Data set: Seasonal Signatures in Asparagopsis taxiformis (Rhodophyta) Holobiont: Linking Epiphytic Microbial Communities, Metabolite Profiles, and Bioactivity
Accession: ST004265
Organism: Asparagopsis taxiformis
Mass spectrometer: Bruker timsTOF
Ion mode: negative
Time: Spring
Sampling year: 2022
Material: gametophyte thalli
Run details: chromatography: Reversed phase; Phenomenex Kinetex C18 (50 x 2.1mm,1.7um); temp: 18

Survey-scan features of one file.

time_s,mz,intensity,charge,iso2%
311,382.8772,2.3e3,-,-
311,460.8064,2.2e3,-,-
311,235.1340,1.4e3,-,-
312,379.0410,5.2e3,-,-
312,530.8133,3.4e3,-,-
312,532.8126,3.1e3,-,-
312,454.8022,1.4e3,-,-
312,284.7359,1.3e3,-,-
312,288.7377,1.2e3,-,-
314,495.7568,5.6e3,-,-
314,120.9094,2.1e3,-,-
314,140.9192,2.0e3,-,-
316,480.7409,5.8e3,1,94
316,434.6916,2.6e3,-,-
316,478.7427,2.1e3,-,-
316,479.7441,1.7e3,-,-
316,544.7383,1.4e3,-,-
316,560.7420,1.3e3,-,-
317,195.1026,3.1e3,-,-
317,221.0671,2.8e3,-,-
317,602.5128,2.2e3,-,-
317,548.7346,1.3e3,-,-
319,456.8945,4.6e3,-,-
319,559.1374,3.9e3,-,-
319,564.7507,3.2e3,-,-
319,552.7989,3.1e3,-,-
319,310.7573,2.9e3,-,-
319,457.8965,2.7e3,-,-
319,554.7963,2.6e3,-,-
319,167.1077,2.2e3,-,-
319,562.7490,2.2e3,-,-
319,430.6958,2.2e3,-,-
319,594.5744,2.1e3,-,-
319,392.6812,2.0e3,-,-
319,566.7487,1.7e3,-,-
319,600.5153,1.7e3,-,-
319,620.5237,1.7e3,-,-
319,550.8006,1.4e3,-,-
319,238.7535,1.3e3,-,-
320,230.8309,7.0e3,-,-
